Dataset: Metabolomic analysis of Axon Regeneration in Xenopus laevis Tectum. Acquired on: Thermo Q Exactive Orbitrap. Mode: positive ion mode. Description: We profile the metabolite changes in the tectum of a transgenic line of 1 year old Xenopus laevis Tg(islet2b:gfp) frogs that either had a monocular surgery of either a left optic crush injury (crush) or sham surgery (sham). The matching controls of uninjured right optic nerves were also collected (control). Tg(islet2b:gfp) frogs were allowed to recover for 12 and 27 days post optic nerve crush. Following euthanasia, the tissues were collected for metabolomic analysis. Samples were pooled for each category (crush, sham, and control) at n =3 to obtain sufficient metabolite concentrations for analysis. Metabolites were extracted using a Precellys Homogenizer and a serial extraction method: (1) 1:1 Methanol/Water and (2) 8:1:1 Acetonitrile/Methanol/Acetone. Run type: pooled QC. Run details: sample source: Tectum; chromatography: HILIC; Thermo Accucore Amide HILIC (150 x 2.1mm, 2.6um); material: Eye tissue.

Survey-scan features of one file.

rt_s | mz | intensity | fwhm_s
99 | 111.0917 | 2.6e5 | 4
99 | 220.0896 | 2.3e5 | 4
99 | 462.3480 | 2.2e5 | 4
99 | 314.3042 | 2.2e5 | 4
99 | 239.1481 | 2.2e5 | 4
99 | 308.2421 | 2.0e5 | 4
99 | 432.2366 | 1.9e5 | 4
99 | 69.0453 | 1.9e5 | 4
99 | 483.1638 | 1.6e5 | 4
99 | 438.3774 | 1.4e5 | 4
99 | 251.1845 | 1.4e5 | 4
100 | 390.2583 | 5.3e4 | 10
105 | 167.1538 | 1.3e6 | 9
105 | 360.3611 | 1.3e6 | 4
105 | 318.2911 | 1.2e6 | 4
105 | 133.0758 | 1.0e6 | 4
105 | 212.1486 | 1.0e6 | 4
105 | 433.2822 | 1.0e6 | 4
105 | 261.1300 | 9.6e5 | 4
105 | 532.3828 | 9.3e5 | 4
105 | 352.1812 | 8.5e5 | 4
105 | 240.1798 | 7.9e5 | 4
105 | 299.3128 | 7.9e5 | 4
105 | 453.2080 | 7.8e5 | 4
105 | 87.0920 | 7.6e5 | 4
105 | 497.2342 | 7.3e5 | 4
105 | 198.0972 | 7.2e5 | 7
105 | 440.4084 | 7.1e5 | 4
105 | 460.2676 | 7.0e5 | 4
105 | 365.1561 | 6.7e5 | 4
105 | 328.2318 | 6.5e5 | 4
105 | 393.2080 | 6.2e5 | 4
105 | 346.3092 | 6.2e5 | 4
105 | 648.3780 | 6.0e5 | 4
105 | 522.3175 | 5.9e5 | 4
105 | 239.1481 | 5.9e5 | 4
105 | 228.2679 | 5.5e5 | 4
105 | 604.3521 | 5.4e5 | 4
105 | 141.1382 | 5.3e5 | 4
105 | 195.1222 | 5.2e5 | 4
105 | 478.2915 | 5.0e5 | 4
105 | 421.3158 | 4.8e5 | 4
105 | 326.3770 | 4.8e5 | 4
105 | 444.3306 | 4.7e5 | 4
105 | 560.3260 | 4.6e5 | 4
105 | 318.2782 | 4.5e5 | 4
105 | 393.2847 | 4.1e5 | 4
105 | 314.3042 | 3.7e5 | 4
105 | 430.2421 | 3.6e5 | 4
105 | 220.0896 | 3.6e5 | 4
105 | 251.1844 | 3.5e5 | 4
105 | 301.3285 | 3.5e5 | 4
105 | 271.2734 | 3.4e5 | 4
105 | 416.2265 | 3.4e5 | 4
105 | 372.2579 | 3.3e5 | 4
105 | 416.2839 | 3.2e5 | 4
105 | 337.1451 | 3.1e5 | 4
105 | 462.3482 | 3.1e5 | 4
105 | 587.2725 | 3.1e5 | 4
105 | 597.3378 | 3.0e5 | 4
105 | 483.1638 | 3.0e5 | 4
105 | 268.2109 | 2.8e5 | 4
105 | 489.3600 | 2.7e5 | 5
105 | 285.3271 | 2.7e5 | 5
105 | 493.3117 | 2.7e5 | 4
105 | 285.2891 | 2.7e5 | 4
105 | 348.3249 | 2.6e5 | 6
105 | 526.4296 | 2.6e5 | 4
105 | 468.4396 | 2.6e5 | 4
105 | 153.1381 | 2.5e5 | 4
105 | 786.4736 | 2.5e5 | 4
105 | 258.2783 | 2.5e5 | 4
105 | 342.2112 | 2.5e5 | 5
105 | 283.1742 | 2.4e5 | 4
105 | 655.3989 | 2.4e5 | 4
105 | 675.3248 | 2.4e5 | 4
105 | 87.7014 | 2.4e5 | 8
105 | 270.2782 | 2.4e5 | 4
105 | 277.1132 | 2.4e5 | 4
105 | 708.5095 | 2.3e5 | 4
105 | 516.3000 | 2.3e5 | 4
105 | 71.0820 | 2.3e5 | 4
105 | 400.3045 | 2.2e5 | 4
105 | 325.1534 | 2.2e5 | 4
105 | 512.4143 | 2.1e5 | 4
105 | 82.0530 | 2.1e5 | 7
105 | 504.3360 | 2.1e5 | 5
105 | 338.2597 | 2.1e5 | 4
105 | 796.5385 | 2.0e5 | 5
105 | 394.3514 | 2.0e5 | 5
105 | 410.1855 | 2.0e5 | 5
105 | 434.2655 | 2.0e5 | 4
105 | 233.0779 | 1.9e5 | 12
105 | 438.3774 | 1.9e5 | 4
105 | 69.0453 | 1.9e5 | 6
105 | 115.1230 | 1.9e5 | 4
105 | 270.3146 | 1.9e5 | 4
105 | 322.1336 | 1.8e5 | 6
105 | 478.3102 | 1.8e5 | 4
105 | 298.1852 | 1.8e5 | 4
105 | 472.3617 | 1.7e5 | 4
105 | 665.4638 | 1.7e5 | 4
105 | 296.2423 | 1.7e5 | 6
105 | 410.3462 | 1.7e5 | 4
105 | 436.2624 | 1.6e5 | 5
105 | 160.1328 | 1.6e5 | 5
105 | 368.3510 | 1.6e5 | 6
105 | 343.3389 | 1.6e5 | 4
105 | 719.3507 | 1.6e5 | 4
105 | 483.2468 | 1.6e5 | 6
105 | 349.3283 | 1.5e5 | 5
105 | 396.3308 | 1.5e5 | 5
105 | 380.3358 | 1.5e5 | 6
105 | 306.1593 | 1.4e5 | 4
105 | 548.3623 | 1.4e5 | 6
105 | 482.2635 | 1.3e5 | 4
105 | 312.3615 | 1.3e5 | 4
105 | 625.3896 | 1.2e5 | 5
105 | 477.3421 | 1.2e5 | 10
105 | 753.5162 | 1.2e5 | 4
105 | 280.1899 | 1.2e5 | 4
105 | 474.2675 | 1.2e5 | 5
105 | 484.3828 | 1.2e5 | 5
105 | 468.3881 | 1.2e5 | 5
105 | 182.0544 | 1.1e5 | 5
105 | 462.2962 | 1.1e5 | 7
105 | 387.0859 | 1.1e5 | 5
105 | 286.3094 | 1.1e5 | 5
105 | 440.3567 | 1.1e5 | 6
105 | 789.3481 | 1.0e5 | 5
105 | 452.3201 | 9.9e4 | 4
105 | 91.0544 | 9.8e4 | 4
105 | 87.7027 | 8.9e4 | 4
105 | 483.4071 | 8.5e4 | 5
105 | 87.7042 | 8.3e4 | 6
105 | 182.1032 | 8.1e4 | 5
105 | 240.9663 | 7.7e4 | 10
105 | 740.4329 | 7.2e4 | 3
105 | 487.3587 | 7.2e4 | 9
105 | 370.3664 | 7.2e4 | 9
105 | 578.4148 | 7.1e4 | 3
105 | 874.5257 | 6.4e4 | 8
109 | 116.1070 | 2.3e5 | 7
109 | 119.1178 | 2.0e5 | 6
109 | 173.0780 | 1.7e5 | 9
109 | 148.0964 | 1.3e5 | 7
109 | 262.1333 | 9.2e4 | 13
109 | 156.0417 | 8.9e4 | 10
109 | 342.1007 | 6.8e4 | 10
109 | 391.1921 | 5.8e4 | 7
113 | 122.0811 | 2.0e5 | 5
113 | 241.1832 | 1.2e5 | 7
113 | 609.3072 | 9.6e4 | 13
113 | 420.3305 | 9.0e4 | 5
113 | 528.4085 | 8.6e4 | 3
113 | 398.2400 | 7.5e4 | 8
113 | 87.7076 | 7.2e4 | 5
113 | 657.3960 | 7.0e4 | 4
113 | 67.5973 | 6.4e4 | 4
116 | 240.1799 | 1.6e6 | 4
116 | 409.1823 | 1.5e6 | 4
116 | 566.3441 | 1.5e6 | 4
116 | 522.3178 | 1.5e6 | 4
116 | 208.1175 | 1.5e6 | 4
116 | 365.1562 | 1.5e6 | 4
116 | 141.1383 | 1.4e6 | 4
116 | 453.2083 | 1.4e6 | 4
116 | 497.2345 | 1.3e6 | 4
116 | 620.4350 | 1.3e6 | 4
116 | 82.0530 | 1.3e6 | 4
116 | 203.1750 | 1.3e6 | 4
116 | 118.0863 | 1.3e6 | 4
116 | 271.2737 | 1.3e6 | 4
116 | 263.0882 | 1.3e6 | 4
116 | 349.1823 | 1.3e6 | 4
116 | 541.2607 | 1.2e6 | 4
116 | 654.3962 | 1.2e6 | 4
116 | 330.2265 | 1.2e6 | 4
116 | 285.2893 | 1.2e6 | 4
116 | 444.3307 | 1.2e6 | 4
116 | 353.1443 | 1.2e6 | 4
116 | 314.3044 | 1.1e6 | 4
116 | 313.3203 | 1.1e6 | 4
116 | 326.3772 | 1.1e6 | 4
116 | 273.1665 | 1.1e6 | 4
116 | 440.4086 | 1.1e6 | 4
116 | 321.1301 | 1.1e6 | 4
116 | 97.0763 | 1.1e6 | 4
116 | 132.1018 | 1.1e6 | 4
116 | 139.0499 | 1.1e6 | 4
116 | 462.3484 | 1.0e6 | 4
116 | 299.3050 | 1.0e6 | 4
116 | 585.2867 | 1.0e6 | 4
116 | 698.4222 | 1.0e6 | 4
116 | 258.2785 | 1.0e6 | 4
116 | 308.2422 | 9.9e5 | 4
116 | 393.2083 | 9.8e5 | 4
116 | 421.3160 | 9.8e5 | 4
116 | 648.3783 | 9.7e5 | 4
116 | 664.4614 | 9.7e5 | 4
116 | 478.2917 | 9.6e5 | 4
116 | 692.4047 | 9.6e5 | 4
116 | 182.1900 | 9.4e5 | 4
116 | 318.2783 | 8.9e5 | 4
116 | 277.1042 | 8.6e5 | 4
116 | 256.2627 | 8.5e5 | 4
116 | 196.2056 | 8.5e5 | 4
116 | 251.1847 | 8.5e5 | 4
116 | 116.1070 | 8.4e5 | 4
116 | 268.2110 | 8.3e5 | 4
116 | 220.0898 | 8.2e5 | 5
116 | 604.3523 | 8.2e5 | 4
116 | 393.2849 | 7.5e5 | 4
116 | 366.2913 | 7.4e5 | 4
116 | 312.2887 | 7.4e5 | 4
116 | 114.1278 | 7.3e5 | 4
116 | 708.4875 | 7.3e5 | 4
116 | 372.2581 | 7.3e5 | 5
116 | 437.2345 | 7.2e5 | 4
116 | 348.3251 | 6.9e5 | 4
116 | 560.3260 | 6.8e5 | 4
116 | 481.2607 | 6.8e5 | 4
116 | 202.1797 | 6.8e5 | 4
116 | 153.1383 | 6.7e5 | 4
116 | 597.3381 | 6.7e5 | 4
116 | 337.1454 | 6.6e5 | 4
116 | 368.4241 | 6.5e5 | 4
116 | 629.3127 | 6.5e5 | 4
116 | 270.2785 | 6.3e5 | 4
116 | 434.2658 | 6.3e5 | 4
116 | 270.3148 | 6.2e5 | 4
116 | 483.1641 | 6.2e5 | 4
116 | 400.3045 | 6.1e5 | 4
116 | 144.9818 | 6.0e5 | 7
116 | 242.2836 | 6.0e5 | 4
116 | 742.4483 | 5.9e5 | 4
116 | 155.1441 | 5.7e5 | 4
116 | 462.2406 | 5.7e5 | 4
116 | 525.2868 | 5.6e5 | 3
116 | 277.1132 | 5.4e5 | 4
116 | 296.2939 | 5.4e5 | 6
116 | 553.3122 | 5.4e5 | 4
116 | 468.4398 | 5.3e5 | 5
116 | 587.2733 | 5.3e5 | 4
116 | 338.2599 | 5.3e5 | 4
116 | 296.2423 | 5.3e5 | 4
116 | 158.1536 | 5.1e5 | 5
116 | 195.1488 | 5.1e5 | 4
116 | 173.1070 | 5.1e5 | 4
116 | 631.2992 | 5.0e5 | 4
116 | 90.0917 | 5.0e5 | 4
116 | 179.0633 | 5.0e5 | 5
116 | 374.3406 | 5.0e5 | 4
116 | 340.3200 | 4.8e5 | 4
116 | 132.0030 | 4.8e5 | 4
116 | 106.0459 | 4.8e5 | 4
116 | 334.2861 | 4.7e5 | 6
116 | 168.0651 | 4.6e5 | 4
116 | 641.3643 | 4.4e5 | 4
116 | 416.2266 | 4.4e5 | 5
116 | 148.0965 | 4.3e5 | 4
116 | 569.3130 | 4.3e5 | 4
116 | 127.1229 | 4.3e5 | 4
116 | 312.3617 | 4.2e5 | 4
116 | 280.1900 | 4.2e5 | 6
116 | 91.0545 | 4.2e5 | 5
116 | 472.3620 | 4.2e5 | 5
116 | 121.9744 | 4.1e5 | 6
116 | 493.3123 | 4.0e5 | 4
116 | 509.2859 | 3.9e5 | 4
116 | 368.3512 | 3.9e5 | 5
116 | 786.4743 | 3.9e5 | 4
116 | 342.2113 | 3.9e5 | 4
116 | 430.2424 | 3.8e5 | 4
116 | 328.1382 | 3.8e5 | 4
116 | 416.2844 | 3.8e5 | 5
116 | 277.0769 | 3.7e5 | 5
116 | 516.3004 | 3.7e5 | 4
116 | 160.1329 | 3.7e5 | 4
116 | 482.4039 | 3.7e5 | 4
116 | 230.2473 | 3.6e5 | 4
116 | 159.1124 | 3.6e5 | 4
116 | 71.0820 | 3.6e5 | 4
116 | 438.3777 | 3.5e5 | 4
116 | 129.1385 | 3.5e5 | 4
116 | 752.5139 | 3.4e5 | 4
116 | 428.3359 | 3.4e5 | 4
116 | 126.1276 | 3.4e5 | 6
116 | 368.2883 | 3.4e5 | 7
116 | 394.3516 | 3.4e5 | 4
116 | 543.2471 | 3.3e5 | 4
116 | 101.1076 | 3.3e5 | 4
116 | 146.9800 | 3.3e5 | 4
116 | 119.1179 | 3.2e5 | 4
116 | 613.3387 | 3.1e5 | 4
116 | 380.3358 | 3.1e5 | 5
116 | 685.3899 | 3.1e5 | 4
116 | 462.2967 | 3.0e5 | 4
116 | 228.2316 | 3.0e5 | 7
116 | 313.1976 | 3.0e5 | 7
116 | 122.0964 | 2.9e5 | 4
116 | 105.1042 | 2.9e5 | 6
116 | 449.3474 | 2.9e5 | 4
116 | 215.1249 | 2.9e5 | 4
116 | 252.1435 | 2.9e5 | 4
116 | 196.1076 | 2.8e5 | 6
116 | 449.2858 | 2.8e5 | 3
116 | 719.3511 | 2.8e5 | 4
116 | 386.2372 | 2.8e5 | 7
116 | 81.9883 | 2.7e5 | 7
116 | 336.2733 | 2.7e5 | 4
116 | 430.2636 | 2.7e5 | 6
116 | 424.3622 | 2.7e5 | 4
116 | 190.1069 | 2.7e5 | 5
116 | 299.1205 | 2.7e5 | 5
116 | 206.1017 | 2.7e5 | 5
116 | 474.2898 | 2.6e5 | 4
116 | 326.2528 | 2.6e5 | 7
116 | 233.0780 | 2.6e5 | 5
116 | 150.1275 | 2.6e5 | 4
116 | 371.0912 | 2.5e5 | 5
116 | 504.3361 | 2.5e5 | 6
116 | 506.3231 | 2.5e5 | 5
116 | 581.3644 | 2.4e5 | 3
116 | 592.3889 | 2.4e5 | 3
116 | 512.4147 | 2.4e5 | 4
116 | 527.2736 | 2.4e5 | 4
116 | 468.3880 | 2.4e5 | 6
116 | 137.0454 | 2.4e5 | 5
116 | 108.0809 | 2.3e5 | 6
116 | 410.3465 | 2.3e5 | 6
116 | 399.2494 | 2.3e5 | 6
116 | 729.4169 | 2.3e5 | 3
116 | 460.3103 | 2.2e5 | 3
116 | 444.3073 | 2.2e5 | 5
116 | 330.3146 | 2.2e5 | 3
116 | 99.0556 | 2.2e5 | 4
116 | 358.2575 | 2.2e5 | 4
116 | 387.0860 | 2.2e5 | 5
116 | 172.1692 | 2.1e5 | 9
116 | 556.4404 | 2.0e5 | 8
116 | 465.2601 | 2.0e5 | 5
116 | 614.4816 | 2.0e5 | 7
116 | 830.5009 | 2.0e5 | 7
116 | 736.4308 | 2.0e5 | 4
116 | 483.2470 | 1.9e5 | 5
116 | 474.2685 | 1.9e5 | 7
116 | 436.2627 | 1.9e5 | 7
116 | 136.1118 | 1.9e5 | 12
116 | 200.2369 | 1.9e5 | 4
116 | 182.1034 | 1.8e5 | 4
116 | 454.3726 | 1.8e5 | 4
116 | 498.3990 | 1.8e5 | 3
116 | 114.0663 | 1.7e5 | 4
116 | 82.0486 | 1.7e5 | 3
116 | 633.2957 | 1.7e5 | 4
116 | 625.3907 | 1.7e5 | 4
116 | 571.2990 | 1.7e5 | 6
116 | 303.1408 | 1.7e5 | 5
116 | 472.2740 | 1.7e5 | 3
116 | 210.1331 | 1.6e5 | 5
116 | 224.1850 | 1.6e5 | 4
116 | 673.3387 | 1.5e5 | 4
116 | 155.1175 | 1.5e5 | 10
116 | 155.1540 | 1.5e5 | 4
116 | 414.2142 | 1.5e5 | 5
116 | 659.3511 | 1.5e5 | 3
116 | 295.0874 | 1.4e5 | 12
116 | 403.1922 | 1.4e5 | 7
116 | 336.3098 | 1.4e5 | 5
116 | 550.3489 | 1.4e5 | 6
116 | 183.1488 | 1.3e5 | 3
120 | 87.7059 | 1.4e5 | 14
121 | 460.2677 | 1.5e6 | 4
121 | 212.1485 | 1.4e6 | 5
121 | 488.3565 | 1.3e6 | 4
121 | 522.3175 | 1.3e6 | 4
121 | 88.1124 | 1.2e6 | 5
121 | 576.4086 | 1.1e6 | 4
121 | 532.3825 | 1.1e6 | 4
121 | 100.1122 | 1.1e6 | 7
121 | 208.1173 | 1.1e6 | 4
121 | 566.3436 | 1.1e6 | 5
121 | 282.3146 | 1.0e6 | 6
121 | 228.2679 | 1.0e6 | 4
121 | 195.1221 | 1.0e6 | 4
121 | 610.3697 | 9.9e5 | 4
121 | 118.1226 | 9.9e5 | 4
121 | 305.1559 | 9.8e5 | 6
121 | 620.4348 | 9.8e5 | 5
121 | 240.1797 | 9.5e5 | 4
121 | 352.1811 | 9.4e5 | 4
121 | 478.2913 | 8.8e5 | 4
121 | 342.3355 | 8.7e5 | 6
121 | 233.2005 | 8.7e5 | 5
121 | 139.1226 | 8.5e5 | 4
121 | 271.2734 | 8.3e5 | 4
121 | 444.3304 | 8.2e5 | 4
121 | 698.4217 | 8.0e5 | 4
121 | 318.2781 | 8.0e5 | 5
